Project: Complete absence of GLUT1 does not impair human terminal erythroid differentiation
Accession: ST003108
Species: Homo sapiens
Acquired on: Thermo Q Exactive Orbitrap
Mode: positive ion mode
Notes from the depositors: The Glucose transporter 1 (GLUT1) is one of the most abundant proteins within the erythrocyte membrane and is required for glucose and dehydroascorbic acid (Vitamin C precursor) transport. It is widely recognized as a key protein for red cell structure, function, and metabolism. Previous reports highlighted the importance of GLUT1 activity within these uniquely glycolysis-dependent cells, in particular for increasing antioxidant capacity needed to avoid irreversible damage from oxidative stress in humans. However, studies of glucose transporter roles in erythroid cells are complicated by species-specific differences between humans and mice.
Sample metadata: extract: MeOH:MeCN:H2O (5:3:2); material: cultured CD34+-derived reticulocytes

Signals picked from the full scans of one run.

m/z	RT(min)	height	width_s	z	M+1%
152.070	4.55	9.2e3	8	-	-
97.010	4.56	1.5e4	9	-	-
179.107	4.56	1.1e4	5	-	-
226.052	4.56	1.0e4	6	-	-
163.998	4.56	9.9e3	5	-	-
464.129	4.56	9.7e3	4	-	-
110.105	4.57	8.8e3	3	-	-
151.042	4.58	1.0e4	19	-	-
177.064	4.59	1.1e4	11	-	-
166.943	4.59	1.1e4	4	-	-
153.979	4.59	9.8e3	7	-	-
555.175	4.59	9.7e3	6	-	-
704.211	4.59	9.3e3	4	-	-
156.042	4.59	8.8e3	5	-	-
140.985	4.60	9.4e3	4	-	-
111.010	4.60	1.1e4	16	-	-
119.975	4.61	9.1e3	3	-	-
162.967	4.62	1.3e4	22	-	-
147.952	4.62	1.2e4	5	-	-
140.966	4.62	1.2e4	16	-	-
173.117	4.62	1.1e4	10	-	-
85.085	4.62	9.4e3	7	-	-
324.216	4.62	9.0e3	4	-	-
225.016	4.63	1.0e4	20	-	-
117.091	4.64	1.2e4	14	-	-
596.136	4.64	1.1e4	4	-	-
195.138	4.64	8.8e3	4	-	-
91.057	4.64	8.6e3	8	-	-
269.211	4.65	8.3e3	4	-	-
145.122	4.66	1.3e4	22	-	-
151.148	4.67	1.1e4	10	-	-
119.086	4.67	9.2e3	9	-	-
139.050	4.68	1.0e4	10	-	-
119.975	4.68	9.2e3	5	-	-
85.089	4.69	1.2e4	9	-	-
135.081	4.69	1.0e4	10	-	-
121.029	4.69	9.7e3	5	-	-
684.202	4.69	9.1e3	7	-	-
70.074	4.69	9.1e3	4	-	-
103.039	4.70	1.1e4	11	-	-
